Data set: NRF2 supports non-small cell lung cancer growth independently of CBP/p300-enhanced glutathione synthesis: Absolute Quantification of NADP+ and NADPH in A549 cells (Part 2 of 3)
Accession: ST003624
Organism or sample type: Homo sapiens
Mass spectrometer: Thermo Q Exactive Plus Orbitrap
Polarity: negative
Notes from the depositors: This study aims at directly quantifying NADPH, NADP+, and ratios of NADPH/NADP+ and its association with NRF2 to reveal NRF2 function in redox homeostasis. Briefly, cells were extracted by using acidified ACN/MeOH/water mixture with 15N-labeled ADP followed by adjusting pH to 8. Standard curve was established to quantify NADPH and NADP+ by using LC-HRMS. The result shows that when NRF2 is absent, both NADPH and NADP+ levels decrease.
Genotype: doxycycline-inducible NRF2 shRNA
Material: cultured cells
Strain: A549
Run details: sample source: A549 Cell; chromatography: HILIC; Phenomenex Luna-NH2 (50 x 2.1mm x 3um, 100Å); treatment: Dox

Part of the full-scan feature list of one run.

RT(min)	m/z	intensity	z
11.17	173.958	1.2e6	-
11.17	76.970	3.9e5	-
11.17	83.025	2.6e5	-
11.17	82.954	2.2e5	-
11.18	155.947	1.8e6	-
11.18	156.944	1.2e6	-
11.18	172.951	9.4e4	-
11.18	156.057	6.7e5	-
11.19	61.989	1.5e6	-
11.19	61.021	6.8e4	-
11.19	172.968	6.7e4	-
11.21	142.021	1.8e6	-
11.21	83.025	2.4e5	-
11.22	76.970	3.9e5	-
11.23	155.947	1.8e6	-
11.23	141.024	2.6e5	-
11.24	156.944	1.1e6	-
11.24	172.951	8.9e4	-
11.24	132.982	3.4e5	-
11.25	156.057	1.2e6	-
11.25	99.007	3.2e5	-
11.26	172.952	8.8e4	-
11.27	61.989	1.7e6	-
11.27	156.944	1.1e6	-
11.27	73.030	4.9e5	-
11.27	83.025	2.5e5	-
11.27	410.585	7.6e4	-
11.28	83.025	2.7e5	-
11.30	73.030	4.8e5	-
11.31	155.947	1.8e6	-
11.31	61.989	1.8e6	-
11.31	76.970	4.0e5	-
11.32	132.982	3.3e5	-
11.33	61.989	1.8e6	-
11.33	156.944	1.1e6	-
11.33	155.002	3.8e5	-
11.33	82.954	2.8e5	-
11.33	83.025	2.6e5	-
11.35	154.953	9.3e4	-
11.37	132.982	3.4e5	-
11.38	154.954	9.1e4	-
11.38	82.954	3.0e5	-
11.38	539.279	1.2e5	1
11.39	141.013	3.3e5	-
11.39	599.300	2.1e5	1
11.41	99.007	3.4e5	-
11.41	83.025	2.6e5	-
11.42	76.970	4.4e5	-
11.43	156.057	2.0e6	-
11.44	65.015	1.8e5	-
11.44	94.981	1.3e6	-
11.44	82.954	3.0e5	-
11.45	99.007	3.6e5	-
11.48	156.944	1.1e6	-
